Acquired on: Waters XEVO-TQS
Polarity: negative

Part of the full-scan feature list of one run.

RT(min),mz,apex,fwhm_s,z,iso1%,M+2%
11.33,283.862,1.7e6,90,-,-,-
11.33,452.094,1.6e6,63,-,-,-
11.33,168.883,1.5e6,29,-,-,-
11.37,248.908,1.6e6,18,-,-,-
11.37,297.306,1.6e6,21,-,-,-
11.37,477.635,1.5e6,29,-,-,-
11.37,76.689,1.4e6,21,-,-,-
11.37,157.039,1.4e6,37,-,-,-
11.37,452.222,1.3e6,37,-,-,-
11.37,632.220,1.1e6,34,-,-,-
11.37,269.458,9.8e5,21,-,-,-
11.37,140.457,8.2e5,24,-,-,-
11.42,292.889,1.2e6,21,-,-,-
11.42,632.348,1.1e6,32,-,-,-
11.42,169.011,9.1e5,13,-,-,-
11.46,136.168,1.6e6,18,-,-,-
11.46,116.961,1.2e6,11,-,-,-
11.46,297.178,9.7e5,21,-,-,-
11.51,479.619,1.6e6,58,-,-,-
11.51,146.923,1.5e6,24,-,-,-
11.51,227.334,1.1e6,53,-,-,-
11.55,135.783,1.7e6,111,-,-,-
11.55,136.680,1.6e6,63,-,-,-
11.55,88.982,1.5e6,18,-,-,-
11.55,117.217,1.3e6,24,-,-,-
11.55,249.100,1.3e6,29,-,-,-
11.59,451.966,1.5e6,53,-,-,-
11.59,498.247,1.5e6,63,-,-,-
11.59,241.162,1.4e6,21,-,-,-
11.59,172.788,1.2e6,24,-,-,-
11.59,421.816,1.1e6,21,-,-,-
11.64,293.273,1.5e6,24,-,-,-
11.64,367.403,9.6e5,18,-,-,-
11.64,576.020,9.5e5,21,-,-,-
11.68,136.232,1.4e6,24,-,-,-
11.68,293.209,1.3e6,21,-,-,-
11.73,451.774,1.4e6,50,-,-,-
11.73,293.145,1.2e6,47,-,-,-
11.73,95.064,1.2e6,32,-,-,-
11.77,576.468,1.3e6,16,-,-,-
11.81,452.030,1.4e6,24,-,-,-
11.81,325.217,1.3e6,18,-,-,-
11.81,137.704,1.2e6,21,-,-,-
11.81,264.593,9.7e5,16,-,-,-
11.86,137.128,1.7e6,53,-,-,-
11.86,119.009,1.4e6,26,-,-,-
11.86,156.655,1.3e6,29,-,-,-
11.86,172.596,1.1e6,47,-,-,-
11.86,253.133,1.0e6,32,-,-,-
11.86,280.981,8.4e5,24,-,-,-
11.90,151.533,1.6e6,18,-,-,-
11.90,170.868,1.4e6,21,-,-,-
11.90,156.719,1.3e6,32,-,-,-
11.90,89.174,1.1e6,26,-,-,-
11.90,173.172,1.0e6,34,-,-,-
11.90,632.284,9.6e5,18,-,-,-
11.95,576.404,1.6e6,26,-,-,-
11.95,284.502,1.4e6,40,-,-,-
11.95,264.721,1.2e6,24,-,-,-
11.95,170.804,1.2e6,21,-,-,-
11.95,422.008,1.2e6,16,-,-,-
11.95,422.328,1.1e6,34,-,-,-
11.99,217.731,1.6e6,29,-,-,-
11.99,282.582,1.6e6,29,-,-,-
11.99,248.908,1.1e6,18,-,-,-
11.99,422.136,1.1e6,13,-,-,-
12.03,146.731,1.6e6,47,-,-,-
12.03,324.705,1.6e6,24,-,-,-
12.03,241.098,1.5e6,71,-,-,-
12.03,339.109,1.3e6,26,-,-,-
12.08,135.911,1.6e6,116,-,-,-
12.08,157.103,1.5e6,34,-,-,-
12.08,89.110,1.4e6,34,-,-,-
12.08,119.073,1.0e6,24,-,-,-
12.12,479.043,1.5e6,32,-,-,-
12.12,274.836,9.1e5,26,-,-,-
12.17,93.208,1.7e6,103,-,-,-
12.17,201.278,1.6e6,29,-,-,-
12.17,452.158,1.3e6,21,-,-,-
12.17,88.982,1.0e6,26,-,-,-
12.21,269.074,1.6e6,45,-,-,-
12.21,157.231,1.4e6,47,-,-,-
12.21,140.457,1.4e6,24,-,-,-
12.21,134.823,8.2e5,37,-,-,-
12.25,266.897,1.3e6,26,-,-,-
12.25,136.040,1.3e6,29,-,-,-
12.30,88.918,1.3e6,32,-,-,-
12.30,137.256,1.1e6,37,-,-,-
12.30,499.271,1.1e6,18,-,-,-
12.30,159.088,1.1e6,16,-,-,-
12.34,92.759,1.6e6,84,-,-,-
12.34,299.034,1.5e6,24,-,-,-
12.34,157.039,1.4e6,21,-,-,-
12.38,479.427,1.5e6,82,-,-,-
12.38,174.837,1.5e6,13,-,-,-
12.38,119.009,1.4e6,24,-,-,-
12.38,217.475,1.3e6,26,-,-,-
12.38,477.635,1.2e6,13,-,-,-
12.38,92.695,1.2e6,11,-,-,-
12.38,217.987,1.1e6,16,-,-,-
12.38,274.708,9.9e5,24,-,-,-
12.43,134.759,1.4e6,13,-,-,-
12.43,325.089,1.2e6,29,-,-,-
12.43,184.952,1.1e6,13,-,-,-
12.43,137.704,1.1e6,29,-,-,-
12.43,116.961,1.0e6,45,-,-,-
12.47,146.539,1.5e6,26,-,-,-
12.47,227.142,1.1e6,24,-,-,-
12.47,268.754,1.0e6,24,-,-,-
12.52,256.526,1.6e6,29,-,-,-
12.52,451.774,1.5e6,29,-,-,-
12.52,151.533,1.1e6,29,-,-,-
12.56,136.872,1.7e6,90,-,-,-
12.56,479.619,1.6e6,42,-,-,-
12.56,146.603,1.2e6,24,-,-,-
12.60,117.153,1.6e6,121,-,-,-
12.60,269.330,1.4e6,34,-,-,-
12.60,367.340,1.1e6,34,-,-,-
12.65,240.778,1.6e6,18,-,-,-
12.65,264.657,1.5e6,24,-,-,-
12.65,264.785,1.5e6,29,-,-,-
12.65,264.849,1.5e6,16,-,-,-
12.65,170.676,1.2e6,29,-,-,-
12.65,118.817,1.2e6,32,-,-,-
12.65,218.243,1.0e6,18,-,-,-
12.69,175.157,1.5e6,11,-,-,-
12.69,267.282,1.4e6,34,-,-,-
12.69,292.953,1.4e6,24,-,-,-
12.69,293.273,1.2e6,26,-,-,-
12.74,282.582,1.6e6,13,-,-,-
12.74,200.573,1.5e6,42,-,-,-
12.74,136.104,1.5e6,29,-,-,-
12.74,241.098,1.4e6,61,-,-,-
12.74,174.965,1.3e6,50,-,-,-
12.74,293.337,1.2e6,26,-,-,-
12.74,180.919,9.3e5,16,-,-,-
12.78,174.581,1.4e6,26,-,-,-
12.78,136.232,1.4e6,29,-,-,-
12.78,367.083,1.4e6,42,-,-,-
12.78,479.747,1.2e6,11,-,-,-
12.78,158.575,1.0e6,32,-,-,-
12.82,135.015,1.5e6,26,-,-,-
12.82,119.073,1.5e6,18,-,-,-
12.82,268.882,1.3e6,42,-,-,-
12.82,135.719,9.8e5,21,-,-,-
12.87,134.759,1.6e6,21,-,-,-
12.87,171.444,1.5e6,34,-,-,-
12.87,136.040,1.5e6,66,-,-,-
12.87,264.721,1.4e6,40,-,-,-
12.87,170.868,1.4e6,42,-,-,-
12.91,168.627,1.6e6,37,-,-,-
12.91,174.773,1.4e6,34,-,-,-
12.91,169.075,1.4e6,50,-,-,-
12.91,252.877,1.2e6,24,-,-,-
12.91,248.908,1.2e6,18,-,-,-
12.96,252.941,1.1e6,42,-,-,-
12.96,217.987,1.1e6,16,-,-,-
13.00,158.832,1.5e6,63,-,-,-
13.00,498.247,1.3e6,24,-,-,-
13.00,254.542,1.3e6,47,-,-,-
13.00,141.417,1.3e6,21,-,-,-
13.04,479.555,1.6e6,40,-,-,-
13.04,268.946,1.5e6,21,-,-,-
13.04,134.695,1.1e6,32,-,-,-
13.04,135.655,1.1e6,47,-,-,-
13.04,252.813,1.0e6,21,-,-,-
13.09,282.582,1.6e6,42,-,-,-
13.09,226.886,1.3e6,29,-,-,-
13.09,198.973,1.2e6,13,-,-,-
13.09,499.143,1.2e6,18,-,-,-
13.09,227.078,1.2e6,24,-,-,-
13.09,253.069,9.5e5,29,-,-,-
13.13,158.639,1.6e6,21,-,-,-
13.13,160.560,1.4e6,40,-,-,-
13.13,172.404,1.4e6,13,-,-,-
13.13,123.747,1.3e6,21,-,-,-
13.13,134.887,1.1e6,24,-,-,-
13.18,172.596,1.5e6,111,-,-,-
13.18,298.842,1.4e6,16,-,-,-
13.18,151.533,1.3e6,74,-,-,-
13.18,159.088,1.3e6,92,-,-,-
13.18,248.780,1.2e6,18,-,-,-
13.18,175.093,1.2e6,18,-,-,-
13.22,226.950,1.3e6,66,-,-,-
13.22,576.276,1.3e6,29,-,-,-
13.22,281.173,1.1e6,32,-,-,-
13.22,422.136,1.1e6,16,-,-,-
13.26,88.790,1.2e6,32,-,-,-
13.31,168.883,1.7e6,108,-,-,-
13.31,170.996,1.7e6,18,-,-,-
13.31,284.118,1.5e6,82,-,-,-
13.31,325.025,1.2e6,18,-,-,-
13.31,156.655,9.0e5,37,-,-,-
13.35,134.631,1.5e6,40,-,-,-
13.35,174.581,1.2e6,58,-,-,-
13.35,325.281,1.1e6,16,-,-,-
13.35,158.960,1.0e6,18,-,-,-
13.39,283.990,1.5e6,61,-,-,-
13.39,156.975,1.5e6,16,-,-,-
13.39,576.340,1.4e6,42,-,-,-
13.39,89.238,1.3e6,26,-,-,-
13.39,135.783,1.3e6,82,-,-,-
13.44,274.900,1.4e6,40,-,-,-
13.44,267.218,1.3e6,34,-,-,-
13.44,123.939,1.0e6,18,-,-,-
13.44,124.131,9.9e5,32,-,-,-
13.44,181.047,9.8e5,37,-,-,-
13.48,172.980,1.7e6,45,-,-,-
13.48,147.179,1.6e6,69,-,-,-
13.48,159.024,1.2e6,29,-,-,-
13.48,165.298,9.9e5,34,-,-,-
13.53,499.207,1.6e6,34,-,-,-
13.53,168.499,1.5e6,24,-,-,-
13.53,451.774,1.4e6,21,-,-,-
13.53,134.759,1.4e6,34,-,-,-
13.57,266.577,1.3e6,40,-,-,-
13.57,451.710,1.3e6,92,-,-,-
13.57,298.970,1.2e6,37,-,-,-
13.61,498.311,1.7e6,179,-,-,-
13.61,292.953,1.5e6,16,-,-,-
13.61,171.124,1.2e6,21,-,-,-
13.61,157.103,1.1e6,47,-,-,-
13.61,126.052,1.0e6,16,-,-,-
13.61,269.330,1.0e6,13,-,-,-
13.66,249.100,1.6e6,55,-,-,-
13.66,136.616,1.4e6,21,-,-,-
13.66,421.944,1.2e6,32,-,-,-
13.66,114.464,1.1e6,16,-,-,-
13.66,88.534,1.1e6,37,-,-,-
13.66,293.145,1.1e6,11,-,-,-
13.66,196.924,7.7e5,18,-,-,-
13.70,265.169,1.6e6,42,-,-,-
13.70,135.079,1.5e6,40,-,-,-
13.70,266.641,1.4e6,26,-,-,-
13.70,479.555,1.0e6,21,-,-,-
13.75,168.627,1.5e6,29,-,-,-
13.75,119.009,1.2e6,58,-,-,-
13.75,123.683,1.2e6,42,-,-,-
13.75,158.703,9.5e5,18,-,-,-
13.79,422.200,1.2e6,24,-,-,-
13.79,135.527,1.2e6,21,-,-,-
13.79,367.211,1.1e6,47,-,-,-
13.79,249.164,1.1e6,37,-,-,-
13.83,284.246,1.7e6,53,-,-,-
13.83,181.047,1.3e6,29,-,-,-
13.83,256.590,1.2e6,21,-,-,-
13.83,284.566,1.1e6,37,-,-,-
13.88,119.201,1.3e6,45,-,-,-
13.88,227.142,1.2e6,29,-,-,-
13.88,421.880,1.1e6,34,-,-,-
13.92,135.719,1.5e6,55,-,-,-
13.92,123.875,1.4e6,13,-,-,-
13.92,422.008,1.3e6,26,-,-,-
13.97,114.528,1.7e6,42,-,-,-
13.97,265.361,1.6e6,58,-,-,-
13.97,248.972,1.2e6,26,-,-,-
13.97,159.024,1.1e6,21,-,-,-
14.01,451.646,1.6e6,34,-,-,-
14.01,479.043,1.5e6,71,-,-,-
14.01,136.168,1.5e6,40,-,-,-
14.01,92.567,1.3e6,34,-,-,-
14.01,174.773,1.2e6,55,-,-,-
14.01,240.778,9.3e5,16,-,-,-
14.05,171.444,1.7e6,42,-,-,-
14.05,268.690,1.6e6,26,-,-,-
14.05,147.244,1.4e6,24,-,-,-
14.05,265.297,1.4e6,29,-,-,-
14.05,200.765,1.3e6,50,-,-,-
14.05,265.233,1.2e6,37,-,-,-
14.10,324.833,1.6e6,18,-,-,-
14.10,171.380,1.3e6,37,-,-,-
14.10,116.769,1.0e6,21,-,-,-
14.10,382.831,9.3e5,13,-,-,-
14.10,268.754,8.5e5,11,-,-,-
14.14,123.555,1.4e6,63,-,-,-
14.14,268.818,1.1e6,37,-,-,-
14.19,240.714,1.6e6,24,-,-,-
14.19,264.721,1.6e6,13,-,-,-
14.19,200.829,1.1e6,24,-,-,-
14.19,201.086,1.1e6,18,-,-,-
14.19,154.926,1.1e6,24,-,-,-
14.23,479.619,1.4e6,32,-,-,-
14.23,170.548,1.4e6,45,-,-,-
14.27,157.103,1.4e6,40,-,-,-
14.27,135.911,1.2e6,26,-,-,-
14.27,174.645,1.2e6,24,-,-,-
14.32,172.404,1.5e6,32,-,-,-
14.32,499.143,1.1e6,21,-,-,-
14.36,89.238,1.6e6,34,-,-,-
14.36,168.883,1.5e6,34,-,-,-
14.36,156.975,1.3e6,13,-,-,-
14.36,226.950,1.2e6,32,-,-,-
14.36,498.247,1.2e6,16,-,-,-
14.40,422.456,9.0e5,13,-,-,-
14.45,120.994,1.6e6,18,-,-,-
14.45,123.811,1.3e6,42,-,-,-
14.45,123.747,8.4e5,24,-,-,-
14.49,136.104,1.7e6,55,-,-,-
14.49,151.597,1.6e6,26,-,-,-
14.49,254.542,1.5e6,26,-,-,-
14.49,172.212,1.3e6,29,-,-,-
14.49,240.970,1.2e6,24,-,-,-
14.49,134.887,1.1e6,16,-,-,-
14.54,421.944,1.6e6,21,-,-,-
14.54,264.593,1.2e6,18,-,-,-
14.58,116.897,1.6e6,37,-,-,-
14.58,180.983,1.5e6,13,-,-,-
14.58,249.164,1.5e6,24,-,-,-
14.58,200.637,9.7e5,37,-,-,-
14.58,299.034,8.4e5,24,-,-,-
14.67,184.696,1.6e6,29,-,-,-
14.67,171.316,9.4e5,26,-,-,-
14.67,293.209,9.0e5,26,-,-,-
14.67,227.014,7.5e5,16,-,-,-
14.71,451.774,1.2e6,21,-,-,-
14.71,121.122,1.1e6,21,-,-,-
14.71,274.900,7.3e5,21,-,-,-
14.80,61.451,1.5e6,166,-,-,-
